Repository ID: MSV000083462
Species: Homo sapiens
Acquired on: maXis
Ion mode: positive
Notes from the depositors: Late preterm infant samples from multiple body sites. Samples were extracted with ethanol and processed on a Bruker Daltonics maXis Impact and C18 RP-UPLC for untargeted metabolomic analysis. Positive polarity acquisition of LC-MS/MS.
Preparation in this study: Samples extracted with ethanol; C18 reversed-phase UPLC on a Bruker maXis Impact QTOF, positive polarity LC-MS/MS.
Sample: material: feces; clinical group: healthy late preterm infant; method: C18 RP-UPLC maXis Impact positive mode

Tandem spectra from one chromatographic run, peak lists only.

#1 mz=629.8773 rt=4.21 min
- 421.173   5.9
- 277.140   5.8
- 233.111   9.1
- 221.147   9.5
- 189.082   5.1
- 188.110   5.7
- 177.119   31.4
- 166.096   12.8
- 155.106   5.0
- 146.099   4.8
- 146.059   6.2
- 145.055   100.0
- 144.083   15.9
- 133.091   50.1
- 124.086   10.5
- 102.071   4.9
- 99.048   6.9
- 89.063   28.5

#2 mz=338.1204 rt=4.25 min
- 338.120   82.0
- 336.273   29.6
- 336.196   100.0
- 335.193   31.0
- 289.106   32.8
- 285.077   18.5
- 247.095   27.6
- 215.031   27.3
- 197.018   24.8
- 179.009   19.1
- 178.078   19.1
- 176.076   37.8
- 163.085   20.5
- 150.068   19.8
- 149.106   19.4
- 130.068   81.8
- 121.070   46.7
- 105.036   42.1

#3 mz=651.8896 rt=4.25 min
- 339.123   3.1
- 338.121   21.9
- 337.118   100.0
- 335.196   5.3
- 277.137   2.4
- 233.111   3.6
- 221.148   4.2
- 189.083   2.3
- 188.112   3.5
- 177.119   11.6
- 166.097   5.6
- 146.059   2.7
- 145.055   40.8
- 144.083   5.1
- 133.091   19.9
- 124.085   2.8
- 99.047   2.7
- 89.062   11.9

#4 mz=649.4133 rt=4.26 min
- 338.121   18.2
- 337.117   100.0
- 335.195   5.8
- 277.139   2.4
- 233.111   2.2
- 221.148   2.2
- 188.110   2.3
- 177.118   8.7
- 166.097   2.5
- 155.105   2.1
- 149.065   4.9
- 146.059   2.9
- 145.055   32.8
- 144.082   4.1
- 133.091   17.1
- 124.086   3.1
- 99.047   2.3
- 89.063   10.6

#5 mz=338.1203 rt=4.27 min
- 338.117   68.2
- 336.198   100.0
- 335.193   53.0
- 306.216   36.2
- 288.208   20.0
- 215.033   32.7
- 176.077   66.4
- 163.079   21.0
- 149.065   28.6
- 130.070   69.3
- 105.072   23.0
- 105.037   18.0
- 95.050   19.1
- 85.031   20.0

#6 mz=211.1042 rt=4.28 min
- 150.069   4.4
- 149.065   51.0
- 106.041   7.3
- 105.037   100.0
- 95.052   11.7
- 77.041   6.5

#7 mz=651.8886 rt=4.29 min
- 339.124   3.1
- 338.121   21.4
- 337.117   100.0
- 335.197   2.5
- 177.119   3.1
- 145.055   10.2
- 133.091   5.6
- 124.085   2.8
- 102.072   2.6
- 89.063   4.6

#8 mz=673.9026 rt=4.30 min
- 365.148   18.6
- 337.118   9.5
- 233.111   7.7
- 221.146   10.4
- 188.109   8.0
- 177.118   27.0
- 166.097   9.8
- 163.082   13.6
- 155.105   7.6
- 146.099   7.6
- 145.055   100.0
- 144.082   14.2
- 133.091   57.0
- 124.086   14.9
- 102.071   11.9
- 99.048   9.7
- 89.063   32.5
- 87.047   6.7

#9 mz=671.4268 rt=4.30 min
- 337.114   6.2
- 277.139   6.6
- 265.173   6.0
- 233.113   11.3
- 221.146   7.2
- 188.108   8.7
- 177.119   29.7
- 166.097   11.7
- 163.084   12.5
- 149.065   6.4
- 145.054   100.0
- 144.083   6.4
- 133.090   72.9
- 124.085   13.9
- 102.071   8.1
- 99.047   11.9
- 89.063   36.9
- 87.047   8.8

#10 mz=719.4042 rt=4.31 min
- 405.195   4.3
- 371.123   2.9
- 365.146   3.2
- 351.226   6.7
- 335.192   3.4
- 299.153   4.1
- 205.097   9.8
- 204.095   100.0
- 186.084   8.0
- 177.117   3.7
- 168.070   6.2
- 145.054   16.3
- 144.070   6.1
- 138.059   15.4
- 133.090   9.1
- 126.059   28.5
- 89.063   4.6
- 84.046   3.0

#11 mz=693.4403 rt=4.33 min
- 462.290   6.8
- 377.203   7.6
- 367.217   6.8
- 365.150   10.1
- 351.227   16.7
- 351.155   12.3
- 337.118   8.6
- 281.111   7.7
- 221.144   13.6
- 177.119   36.3
- 166.096   8.6
- 155.107   12.0
- 146.058   7.1
- 145.054   100.0
- 133.090   53.9
- 131.076   7.5
- 124.082   6.5
- 89.063   28.0

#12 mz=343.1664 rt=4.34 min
- 283.119   5.0
- 273.157   4.9
- 255.122   7.4
- 241.106   12.9
- 191.114   4.6
- 164.085   11.6
- 163.081   98.2
- 151.117   5.8
- 149.101   12.6
- 141.099   4.7
- 137.099   5.2
- 131.089   8.0
- 127.116   5.2
- 125.101   7.3
- 106.043   5.7
- 105.037   100.0
- 93.073   5.0
- 91.056   4.8
